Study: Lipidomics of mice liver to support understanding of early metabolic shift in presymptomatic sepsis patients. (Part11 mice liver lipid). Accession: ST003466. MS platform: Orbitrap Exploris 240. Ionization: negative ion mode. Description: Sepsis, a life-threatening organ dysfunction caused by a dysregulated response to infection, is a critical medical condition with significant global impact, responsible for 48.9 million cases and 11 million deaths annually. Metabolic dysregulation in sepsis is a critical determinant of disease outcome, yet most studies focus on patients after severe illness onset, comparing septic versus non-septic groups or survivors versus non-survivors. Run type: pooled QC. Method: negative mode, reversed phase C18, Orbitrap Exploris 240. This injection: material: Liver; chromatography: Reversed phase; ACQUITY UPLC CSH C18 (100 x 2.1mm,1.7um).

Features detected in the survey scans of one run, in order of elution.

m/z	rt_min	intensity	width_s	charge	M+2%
1057.090	13.00	5.3e5	9	1	48
1055.091	13.00	3.9e5	9	-	-
1100.089	13.01	9.7e5	9	1	-
1103.087	13.01	6.9e5	11	1	41
1033.186	13.01	3.2e5	9	-	-
1110.119	13.01	3.0e5	10	1	93
1152.020	13.01	2.3e5	7	1	66
1053.168	13.01	1.8e5	9	1	-
1024.179	13.02	3.6e5	9	-	-
1160.053	13.02	2.1e5	9	1	-
1151.023	13.02	1.5e5	6	-	-
310.931	13.03	2.6e5	137	-	-
972.190	13.03	1.6e5	9	-	-
1079.188	13.04	1.5e6	9	1	-
1001.172	13.04	1.4e6	9	1	110
1143.137	13.04	7.4e5	9	1	29
1056.092	13.04	4.2e5	9	-	-
1127.170	13.04	2.5e5	10	1	81
806.104	13.04	2.4e5	7	1	-
1088.155	13.05	4.8e5	7	1	79
1034.182	13.05	2.0e5	6	1	44
1037.194	13.05	1.9e5	9	1	84
1065.136	13.08	4.8e5	9	1	-
897.153	13.08	1.7e5	9	-	-
754.338	13.09	3.7e5	5	1	34
752.341	13.09	2.8e5	6	1	-
762.369	13.09	1.6e5	5	1	77
1092.154	13.09	1.4e5	8	-	-
681.512	13.10	5.1e5	6	1	-
1229.205	13.10	5.0e5	5	-	-
753.474	13.10	3.6e5	5	1	-
325.184	13.10	3.4e5	8	-	-
1181.206	13.10	2.5e5	5	-	-
1121.208	13.10	1.8e5	5	-	-
1219.136	13.10	1.6e5	5	-	-
1230.206	13.11	6.4e5	5	1	69
1151.188	13.11	2.9e5	5	1	-
917.186	13.11	2.7e5	3	1	-
1097.210	13.11	2.5e5	4	-	-
494.244	13.11	2.0e5	8	-	-
607.328	13.11	1.7e5	7	1	-
1192.100	13.11	1.6e5	3	1	71
248.960	13.11	1.5e5	32	-	-
1291.169	13.12	3.5e5	5	1	66
1148.093	13.12	2.2e5	4	1	-
1145.090	13.13	2.4e5	3	-	-
639.128	13.13	1.8e5	3	-	-
1190.158	13.14	1.1e6	11	1	-
1180.124	13.14	1.1e6	8	-	-
1188.159	13.14	9.6e5	10	1	-
1134.253	13.16	1.0e6	4	-	-
227.492	13.16	9.0e5	4	-	-
1236.147	13.16	7.1e5	10	1	105
440.888	13.16	6.9e5	6	-	-
1184.124	13.16	6.9e5	7	-	-
1100.428	13.17	1.4e6	5	-	-
203.074	13.17	1.4e6	5	-	-
803.195	13.17	1.0e6	5	1	-
1133.250	13.17	9.0e5	2	-	-
1180.188	13.17	8.6e5	3	-	-
879.213	13.17	8.3e5	5	-	-
877.211	13.17	7.9e5	4	-	-
1219.218	13.17	7.7e5	5	-	-
1145.162	13.17	6.2e5	6	-	-
1240.148	13.17	6.0e5	6	-	-
1112.249	13.17	6.0e5	4	-	-
939.108	13.17	5.5e5	3	-	-
1213.253	13.17	5.4e5	5	-	-
201.071	13.18	1.5e6	5	-	-
858.623	13.18	1.3e6	6	1	-
1154.191	13.18	1.1e6	6	-	-
227.496	13.18	9.2e5	5	-	-
1197.158	13.18	9.0e5	5	-	-
1113.252	13.18	7.3e5	6	-	-
981.117	13.18	6.6e5	5	1	106
1203.145	13.18	6.5e5	5	-	-
1227.154	13.18	6.3e5	5	-	-
935.110	13.20	1.5e6	5	-	-
921.150	13.20	5.8e5	3	-	-
1130.258	13.20	4.5e5	5	-	-
937.112	13.21	1.1e6	5	1	-
770.570	13.22	5.5e5	6	-	-
1223.185	13.23	7.3e5	8	-	-
1221.186	13.23	7.2e5	6	-	-
1200.185	13.23	4.7e5	3	-	-
1185.733	13.23	4.1e5	4	-	-
288.937	13.23	2.4e5	21	-	-
1183.125	13.24	3.8e5	5	-	-
991.203	13.24	3.0e5	3	1	100
843.659	13.25	8.2e5	5	1	-
1189.158	13.25	6.7e5	7	-	-
995.079	13.25	1.9e5	4	1	-
576.863	13.25	1.7e5	7	-	-
1088.129	13.26	1.4e6	13	-	-
1289.170	13.26	7.5e5	14	1	-
1212.157	13.26	7.2e5	19	1	72
1222.186	13.26	6.3e5	7	-	-
1192.158	13.26	4.2e5	5	-	-
1211.156	13.27	5.5e5	6	-	-
862.558	13.27	4.5e5	3	1	-
